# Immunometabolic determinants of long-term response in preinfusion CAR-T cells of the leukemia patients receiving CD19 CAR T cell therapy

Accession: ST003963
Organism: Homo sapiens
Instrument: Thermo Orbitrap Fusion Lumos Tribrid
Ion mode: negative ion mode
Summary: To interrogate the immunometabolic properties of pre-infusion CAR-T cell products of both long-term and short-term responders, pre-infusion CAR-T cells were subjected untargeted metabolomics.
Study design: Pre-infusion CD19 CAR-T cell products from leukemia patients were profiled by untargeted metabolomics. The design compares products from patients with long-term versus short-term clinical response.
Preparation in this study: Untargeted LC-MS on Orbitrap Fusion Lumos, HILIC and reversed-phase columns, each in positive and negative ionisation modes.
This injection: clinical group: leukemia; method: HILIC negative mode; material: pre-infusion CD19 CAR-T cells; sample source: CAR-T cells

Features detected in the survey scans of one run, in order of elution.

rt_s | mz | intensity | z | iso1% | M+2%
489 | 133.0142 | 3.0e5 | - | - | -
489 | 128.0354 | 1.9e5 | - | - | -
489 | 252.9785 | 9.1e4 | - | - | -
489 | 89.8136 | 3.6e4 | - | - | -
489 | 237.9504 | 3.4e4 | - | - | -
489 | 114.9341 | 3.2e4 | - | - | -
489 | 94.9806 | 2.9e5 | - | - | -
489 | 174.0408 | 6.5e4 | - | - | -
489 | 195.0887 | 3.7e4 | - | - | -
489 | 126.9050 | 3.5e4 | - | - | -
490 | 91.0302 | 1.4e5 | - | - | -
490 | 202.1266 | 3.2e4 | - | - | -
491 | 268.9011 | 8.0e4 | - | - | -
491 | 202.0182 | 2.9e4 | - | - | -
491 | 534.8205 | 2.8e4 | - | - | -
492 | 133.0142 | 2.7e5 | - | - | -
492 | 311.9015 | 2.0e5 | - | - | -
492 | 178.9837 | 8.4e4 | - | - | -
492 | 328.9587 | 7.4e4 | - | - | -
492 | 234.9289 | 7.1e4 | - | - | -
492 | 397.0043 | 4.4e4 | - | - | -
492 | 218.0665 | 3.9e4 | - | - | -
492 | 270.8985 | 3.4e4 | - | - | -
492 | 416.9414 | 2.8e4 | - | - | -
492 | 227.0648 | 2.7e5 | 1 | 8 | -
492 | 288.9088 | 2.6e5 | - | - | -
492 | 319.0269 | 2.1e5 | - | - | -
492 | 457.1674 | 1.2e5 | - | - | -
492 | 398.1200 | 5.6e4 | - | - | -
492 | 246.9584 | 4.0e4 | - | - | -
492 | 230.0395 | 3.1e4 | - | - | -
492 | 378.9937 | 3.1e4 | - | - | -
492 | 203.0197 | 3.0e4 | - | - | -
493 | 87.0088 | 2.2e5 | - | - | -
493 | 250.9814 | 2.1e5 | - | - | -
493 | 127.0513 | 2.0e5 | - | - | -
493 | 313.1127 | 5.7e4 | - | - | -
493 | 346.8786 | 4.7e4 | - | - | -
493 | 92.9749 | 3.5e4 | - | - | -
493 | 96.9696 | 2.3e5 | - | - | -
493 | 214.0484 | 1.6e5 | - | - | -
493 | 202.0464 | 8.2e4 | - | - | -
493 | 391.9081 | 6.3e4 | - | - | -
494 | 124.1219 | 2.7e5 | - | - | -
494 | 88.0040 | 2.5e5 | - | - | -
494 | 131.0350 | 1.8e5 | - | - | -
494 | 400.9758 | 3.5e4 | - | - | -
495 | 202.4728 | 8.9e4 | - | - | -
495 | 202.1056 | 7.0e4 | - | - | -
495 | 341.9169 | 3.1e4 | - | - | -
495 | 272.0863 | 2.9e4 | - | - | -
495 | 87.0200 | 3.8e4 | - | - | -
496 | 416.1411 | 3.0e4 | - | - | -
497 | 94.9806 | 3.0e5 | - | - | -
497 | 74.0247 | 1.2e5 | - | - | -
497 | 186.0384 | 9.6e4 | - | - | -
497 | 355.9777 | 7.8e4 | 1 | 23 | -
497 | 174.0407 | 7.6e4 | - | - | -
497 | 536.8752 | 3.0e4 | - | - | -
497 | 278.0003 | 2.6e5 | - | - | -
497 | 372.8658 | 8.9e4 | - | - | -
497 | 572.8050 | 3.6e4 | - | - | -
497 | 231.0594 | 3.1e4 | - | - | -
497 | 315.8726 | 3.0e4 | - | - | -
498 | 96.9696 | 2.9e5 | - | - | -
498 | 115.0401 | 2.3e5 | - | - | -
498 | 116.0254 | 2.1e5 | - | - | -
498 | 129.0557 | 1.9e5 | - | - | -
498 | 232.9383 | 2.9e4 | - | - | -
499 | 124.1219 | 2.6e5 | - | - | -
499 | 131.0462 | 2.0e5 | - | - | -
499 | 202.0550 | 1.4e5 | - | - | -
500 | 72.9931 | 2.0e5 | - | - | -
500 | 147.0299 | 1.5e5 | - | - | -
500 | 284.0984 | 3.6e4 | - | - | -
501 | 99.0088 | 9.9e4 | - | - | -
501 | 242.0515 | 7.9e4 | - | - | -
501 | 456.8432 | 6.3e4 | - | - | -
501 | 383.1142 | 3.6e4 | - | - | -
501 | 87.0088 | 3.1e5 | - | - | -
501 | 161.0092 | 9.3e4 | - | - | -
501 | 213.0490 | 5.8e4 | - | - | -
501 | 162.0155 | 4.8e4 | - | - | -
501 | 188.0563 | 4.3e4 | - | - | -
501 | 277.0329 | 3.9e4 | - | - | -
502 | 73.0295 | 2.0e5 | - | - | -
502 | 91.0302 | 1.5e5 | - | - | -
502 | 113.0357 | 1.3e5 | - | - | -
502 | 159.0663 | 7.3e4 | - | - | -
502 | 202.0356 | 5.3e4 | - | - | -
502 | 152.9863 | 5.2e4 | - | - | -
502 | 225.0614 | 5.2e4 | - | - | -
502 | 175.0247 | 4.2e4 | - | - | -
502 | 131.0350 | 1.6e5 | - | - | -
502 | 114.0197 | 1.5e5 | - | - | -
502 | 221.0122 | 1.1e5 | - | - | -
502 | 125.0244 | 7.1e4 | - | - | -
502 | 295.0046 | 5.5e4 | - | - | -
502 | 202.1151 | 4.5e4 | - | - | -
502 | 118.0227 | 4.3e4 | - | - | -
502 | 159.0300 | 3.5e4 | - | - | -
502 | 202.1223 | 3.4e4 | - | - | -
503 | 308.0986 | 7.4e4 | - | - | -
503 | 255.9606 | 4.5e4 | - | - | -
503 | 89.8136 | 3.7e4 | - | - | -
503 | 182.0221 | 3.5e4 | - | - | -
503 | 200.0338 | 2.8e4 | - | - | -
504 | 296.0515 | 1.2e5 | - | - | -
504 | 305.0115 | 4.8e4 | - | - | -
504 | 131.0826 | 3.6e4 | - | - | -
504 | 140.0118 | 3.4e4 | - | - | -
504 | 388.0136 | 5.4e4 | - | - | -
504 | 465.9912 | 3.4e4 | - | - | -
504 | 141.0232 | 3.3e4 | - | - | -
505 | 221.0663 | 2.9e4 | - | - | -
506 | 355.0879 | 4.8e4 | - | - | -
506 | 174.0886 | 2.9e4 | - | - | -
506 | 213.0172 | 2.9e4 | - | - | -
506 | 116.0254 | 1.8e5 | - | - | -
506 | 287.9114 | 1.0e5 | - | - | -
506 | 436.8584 | 4.0e4 | - | - | -
506 | 199.0219 | 3.1e4 | - | - | -
507 | 174.9546 | 2.8e5 | - | - | -
507 | 134.0176 | 4.7e4 | - | - | -
507 | 147.0119 | 3.7e4 | - | - | -
507 | 201.0773 | 3.6e4 | - | - | -
508 | 294.8882 | 2.3e5 | - | - | -
508 | 72.9931 | 2.0e5 | - | - | -
508 | 364.8891 | 9.5e4 | 1 | 24 | -
508 | 430.8354 | 7.2e4 | 1 | 33 | 23
508 | 274.8802 | 6.9e4 | - | - | -
508 | 117.9287 | 5.1e4 | - | - | -
508 | 304.9279 | 3.1e4 | - | - | -
508 | 197.0070 | 3.0e4 | - | - | -
508 | 287.9762 | 2.9e4 | - | - | -
508 | 121.0295 | 2.3e5 | - | - | -
508 | 116.0254 | 2.1e5 | - | - | -
508 | 129.0557 | 1.8e5 | - | - | -
508 | 168.9907 | 1.7e5 | - | - | -
508 | 209.9338 | 1.6e5 | 1 | 10 | -
508 | 312.8989 | 1.4e5 | - | - | -
508 | 155.9470 | 9.5e4 | - | - | -
508 | 197.9942 | 8.5e4 | - | - | -
508 | 250.9937 | 6.2e4 | - | - | -
508 | 200.9551 | 3.9e4 | - | - | -
508 | 295.8876 | 3.8e4 | - | - | -
509 | 94.9806 | 2.9e5 | - | - | -
509 | 131.0350 | 1.5e5 | - | - | -
509 | 202.0503 | 7.3e4 | - | - | -
509 | 156.9441 | 6.5e4 | - | - | -
509 | 201.0261 | 4.5e4 | - | - | -
509 | 201.1139 | 3.2e4 | - | - | -
510 | 71.0138 | 4.2e4 | - | - | -
510 | 228.1601 | 3.0e4 | - | - | -
510 | 101.0244 | 2.2e5 | - | - | -
510 | 336.8984 | 6.3e4 | - | - | -
510 | 157.0507 | 6.3e4 | - | - | -
510 | 211.9307 | 5.8e4 | - | - | -
510 | 212.9279 | 4.6e4 | - | - | -
510 | 532.0443 | 3.8e4 | - | - | -
510 | 159.1025 | 3.4e4 | - | - | -
510 | 382.1000 | 2.9e4 | - | - | -
511 | 368.0375 | 1.1e5 | - | - | -
511 | 122.0248 | 1.0e5 | - | - | -
511 | 293.1758 | 9.6e4 | 1 | 24 | -
511 | 450.0411 | 8.3e4 | - | - | -
511 | 288.9688 | 8.0e4 | - | - | -
511 | 202.4722 | 7.4e4 | - | - | -
511 | 224.9891 | 6.4e4 | - | - | -
511 | 242.1761 | 6.0e4 | - | - | -
511 | 136.9912 | 5.9e4 | - | - | -
511 | 178.2919 | 5.8e4 | - | - | -
511 | 510.0621 | 5.6e4 | - | - | -
511 | 89.8136 | 4.5e4 | - | - | -
511 | 472.1587 | 4.1e4 | - | - | -
511 | 231.0877 | 4.1e4 | - | - | -
511 | 324.9455 | 3.7e4 | - | - | -
511 | 141.0557 | 3.1e4 | - | - | -
511 | 202.0578 | 2.9e5 | - | - | -
511 | 124.1219 | 2.5e5 | - | - | -
511 | 130.9573 | 5.4e4 | - | - | -
511 | 246.9679 | 4.1e4 | - | - | -
511 | 502.0110 | 4.0e4 | - | - | -
511 | 138.9708 | 4.0e4 | - | - | -
511 | 178.0086 | 3.1e4 | - | - | -
511 | 199.1711 | 2.9e4 | - | - | -
512 | 406.0225 | 3.5e4 | - | - | -
512 | 466.0145 | 1.2e5 | - | - | -
512 | 424.0334 | 1.1e5 | - | - | -
512 | 171.0063 | 6.7e4 | - | - | -
512 | 548.0178 | 4.1e4 | - | - | -
512 | 487.9965 | 4.1e4 | - | - | -
512 | 205.0820 | 3.6e4 | - | - | -
512 | 263.9495 | 3.5e4 | - | - | -
512 | 362.9348 | 2.9e4 | - | - | -
512 | 356.0902 | 2.8e4 | - | - | -
513 | 173.0041 | 7.8e4 | - | - | -
513 | 153.9911 | 6.7e4 | - | - | -
513 | 282.9577 | 6.5e4 | - | - | -
513 | 173.0455 | 5.3e4 | - | - | -
513 | 444.0326 | 5.2e4 | - | - | -
513 | 202.1119 | 5.0e4 | - | - | -
513 | 187.0724 | 4.6e4 | - | - | -
513 | 187.0608 | 3.2e4 | - | - | -
513 | 196.0546 | 2.8e4 | - | - | -
514 | 331.0718 | 6.2e4 | - | - | -
514 | 273.8910 | 5.7e4 | - | - | -
514 | 116.0353 | 1.4e5 | - | - | -
514 | 476.8427 | 3.6e4 | - | - | -
514 | 300.9680 | 3.1e4 | - | - | -
514 | 378.1338 | 2.9e4 | - | - | -
515 | 256.8956 | 7.0e4 | - | - | -
515 | 246.1091 | 3.5e4 | - | - | -
515 | 156.0302 | 3.1e4 | - | - | -
515 | 203.0296 | 3.1e4 | - | - | -
515 | 156.9978 | 9.2e4 | - | - | -
515 | 260.8924 | 2.8e4 | - | - | -
516 | 274.9062 | 5.1e4 | - | - | -
516 | 334.8729 | 1.3e5 | - | - | -
516 | 156.0014 | 5.9e4 | - | - | -
516 | 416.8761 | 4.8e4 | - | - | -
516 | 194.9469 | 3.1e4 | - | - | -
516 | 264.9397 | 3.0e4 | - | - | -
517 | 202.0581 | 3.0e5 | - | - | -
517 | 338.8984 | 8.6e4 | - | - | -
517 | 260.9755 | 7.4e4 | - | - | -
517 | 243.0618 | 3.4e4 | - | - | -
517 | 98.0247 | 1.3e5 | - | - | -
517 | 358.9093 | 4.5e4 | - | - | -
518 | 345.0104 | 2.6e5 | 1 | 9 | -
518 | 263.9396 | 1.3e5 | - | - | -
518 | 201.3520 | 9.1e4 | - | - | -
518 | 401.0059 | 8.6e4 | - | - | -
518 | 202.8095 | 7.9e4 | - | - | -
518 | 202.0454 | 6.8e4 | - | - | -
518 | 405.0315 | 6.7e4 | - | - | -
518 | 464.9693 | 5.2e4 | - | - | -
518 | 278.9314 | 4.2e4 | - | - | -
518 | 421.0059 | 3.7e4 | - | - | -
518 | 129.0557 | 2.0e5 | - | - | -
518 | 116.0254 | 1.9e5 | - | - | -
518 | 427.0135 | 1.2e5 | - | - | -
518 | 442.9872 | 6.2e4 | - | - | -
518 | 394.8395 | 4.6e4 | - | - | -
518 | 215.0922 | 4.1e4 | - | - | -
518 | 478.9831 | 3.8e4 | - | - | -
518 | 302.0047 | 3.5e4 | - | - | -
518 | 186.0775 | 3.3e4 | - | - | -
518 | 325.1843 | 2.8e4 | - | - | -
519 | 112.9993 | 3.1e5 | - | - | -
519 | 175.0722 | 3.7e4 | - | - | -
519 | 156.0050 | 3.3e4 | - | - | -
519 | 220.9710 | 2.9e4 | - | - | -
519 | 88.0040 | 2.4e5 | - | - | -
519 | 204.0864 | 3.6e4 | - | - | -
520 | 217.0028 | 2.2e5 | - | - | -
520 | 311.0149 | 3.8e4 | - | - | -
520 | 314.9794 | 3.1e4 | - | - | -
520 | 216.0984 | 2.9e4 | - | - | -
520 | 288.8989 | 2.8e4 | - | - | -
520 | 234.9757 | 2.3e5 | - | - | -
520 | 166.9838 | 6.3e4 | - | - | -
520 | 214.9681 | 5.7e4 | - | - | -
520 | 187.0978 | 4.9e4 | - | - | -
520 | 213.0013 | 4.0e4 | - | - | -
520 | 299.0296 | 3.7e4 | - | - | -
520 | 231.9781 | 3.6e4 | - | - | -
520 | 289.9083 | 3.4e4 | - | - | -
520 | 278.9975 | 3.3e4 | - | - | -
520 | 299.0068 | 3.0e4 | - | - | -
520 | 302.9663 | 2.9e4 | - | - | -
520 | 244.9605 | 2.8e4 | - | - | -
521 | 236.9711 | 7.3e4 | - | - | -
521 | 193.0359 | 3.7e4 | - | - | -
521 | 246.9586 | 3.4e4 | - | - | -
521 | 346.8788 | 2.8e4 | - | - | -
522 | 171.0663 | 1.2e5 | - | - | -
523 | 168.0278 | 2.9e5 | - | - | -
523 | 369.0216 | 1.9e5 | - | - | -
523 | 114.0275 | 1.8e5 | - | - | -
523 | 165.0193 | 1.6e5 | - | - | -
523 | 250.0307 | 1.5e5 | - | - | -
523 | 287.9864 | 1.5e5 | - | - | -
523 | 228.0488 | 1.1e5 | - | - | -
523 | 191.0676 | 3.2e4 | - | - | -
523 | 121.0296 | 2.1e5 | - | - | -
523 | 266.0046 | 1.9e5 | - | - | -
523 | 232.9749 | 1.5e5 | - | - | -
523 | 91.0302 | 1.5e5 | - | - | -
523 | 298.9314 | 1.1e5 | - | - | -
523 | 267.0721 | 1.0e5 | - | - | -
523 | 253.0498 | 7.9e4 | - | - | -
523 | 238.9105 | 7.2e4 | - | - | -
523 | 466.9987 | 7.0e4 | - | - | -
523 | 166.9752 | 7.0e4 | - | - | -
523 | 335.0749 | 6.7e4 | - | - | -
523 | 120.9714 | 6.5e4 | - | - | -
523 | 299.9579 | 6.4e4 | - | - | -
523 | 328.0585 | 5.1e4 | - | - | -
523 | 210.9101 | 4.2e4 | - | - | -
523 | 376.8547 | 3.9e4 | - | - | -
523 | 311.1685 | 3.6e4 | - | - | -
523 | 154.0147 | 3.2e4 | - | - | -
524 | 111.0200 | 3.1e5 | - | - | -
524 | 198.9839 | 2.8e5 | - | - | -
524 | 113.0214 | 2.8e5 | - | - | -
524 | 456.8460 | 1.6e5 | - | - | -
524 | 318.8766 | 1.6e5 | - | - | -
524 | 421.0058 | 1.2e5 | - | - | -
524 | 265.9288 | 1.1e5 | - | - | -
524 | 138.9802 | 1.0e5 | - | - | -
524 | 175.9465 | 9.6e4 | - | - | -
524 | 276.8951 | 8.0e4 | - | - | -
524 | 156.9365 | 5.4e4 | - | - | -
524 | 168.9906 | 5.2e4 | - | - | -
524 | 444.0327 | 3.8e4 | - | - | -
524 | 259.0221 | 3.0e4 | - | - | -
524 | 434.8642 | 3.1e5 | - | - | -
524 | 296.8694 | 2.1e5 | - | - | -
524 | 394.8463 | 1.9e5 | - | - | -
524 | 445.0167 | 1.8e5 | - | - | -
524 | 202.4753 | 1.4e5 | 3 | 47 | -
524 | 255.9129 | 1.3e5 | - | - | -
524 | 256.9099 | 1.0e5 | - | - | -
524 | 356.8616 | 6.8e4 | - | - | -
524 | 237.9024 | 5.4e4 | - | - | -
524 | 352.8903 | 4.3e4 | - | - | -
524 | 556.7869 | 3.9e4 | - | - | -
524 | 120.0605 | 3.8e4 | - | - | -
524 | 272.0890 | 3.4e4 | - | - | -
525 | 112.9993 | 2.6e5 | - | - | -
525 | 115.0037 | 2.3e5 | - | - | -
525 | 202.0445 | 1.1e5 | - | - | -
525 | 202.1055 | 8.4e4 | - | - | -
525 | 632.7828 | 8.2e4 | - | - | -
525 | 79.9573 | 7.5e4 | - | - | -
525 | 159.9653 | 6.8e4 | - | - | -
525 | 89.8136 | 5.9e4 | - | - | -
525 | 436.8281 | 2.9e5 | - | - | -
525 | 210.9624 | 1.6e5 | - | - | -
525 | 534.8053 | 1.2e5 | - | - | -
525 | 178.2927 | 8.3e4 | - | - | -
525 | 307.0799 | 8.0e4 | - | - | -
525 | 201.3519 | 7.2e4 | - | - | -
525 | 376.9266 | 6.3e4 | - | - | -
525 | 211.0004 | 5.6e4 | - | - | -
525 | 194.9012 | 4.7e4 | - | - | -
526 | 88.9881 | 1.1e5 | - | - | -
526 | 561.7349 | 3.9e4 | - | - | -
526 | 634.7474 | 3.5e4 | - | - | -
526 | 140.9665 | 3.0e4 | - | - | -
526 | 326.9888 | 2.0e5 | - | - | -
526 | 488.8775 | 8.3e4 | - | - | -
526 | 186.9650 | 4.7e4 | - | - | -
527 | 610.8006 | 2.6e5 | - | - | -
527 | 296.8948 | 1.4e5 | - | - | -
527 | 85.0295 | 9.5e4 | - | - | -
527 | 404.0537 | 6.8e4 | - | - | -
527 | 398.8864 | 6.2e4 | - | - | -
527 | 280.8474 | 3.7e4 | - | - | -
527 | 308.0725 | 3.6e4 | - | - | -
527 | 218.8914 | 3.0e4 | - | - | -
527 | 424.9664 | 3.0e4 | - | - | -
528 | 510.8594 | 2.1e5 | - | - | -
528 | 335.8796 | 1.0e5 | - | - | -
528 | 197.8953 | 8.8e4 | - | - | -
528 | 316.9096 | 4.7e4 | - | - | -
528 | 554.7796 | 4.1e4 | - | - | -
528 | 348.9711 | 3.7e4 | - | - | -
528 | 132.9463 | 3.1e4 | - | - | -
528 | 418.8829 | 3.1e4 | - | - | -
528 | 298.8585 | 1.5e5 | - | - | -
528 | 260.9391 | 5.9e4 | - | - | -
528 | 202.9323 | 2.8e4 | - | - | -
529 | 586.8543 | 3.4e4 | - | - | -
529 | 350.9346 | 2.9e4 | - | - | -
529 | 96.9658 | 1.7e5 | - | - | -
529 | 608.8374 | 7.9e4 | - | - | -
529 | 446.8202 | 7.1e4 | - | - | -
529 | 116.9830 | 5.1e4 | - | - | -
530 | 96.9779 | 4.0e4 | - | - | -
530 | 354.8387 | 3.1e4 | - | - | -
531 | 113.0214 | 2.4e5 | - | - | -
531 | 474.8129 | 8.7e4 | - | - | -
531 | 241.0118 | 1.8e5 | - | - | -
531 | 338.9888 | 4.9e4 | - | - | -
531 | 202.1408 | 3.2e4 | - | - | -
531 | 526.8256 | 3.1e4 | - | - | -
532 | 111.0200 | 3.0e5 | - | - | -
532 | 316.9674 | 1.6e5 | - | - | -
532 | 273.0381 | 1.1e5 | - | - | -
532 | 131.0349 | 6.3e4 | - | - | -
532 | 330.8799 | 4.6e4 | - | - | -
532 | 275.0232 | 3.2e4 | - | - | -
532 | 300.0490 | 9.9e4 | - | - | -
532 | 202.1120 | 6.5e4 | - | - | -
532 | 260.9968 | 4.3e4 | - | - | -
532 | 432.8567 | 3.8e4 | - | - | -
533 | 212.9710 | 4.8e4 | - | - | -
533 | 218.9327 | 4.2e4 | - | - | -
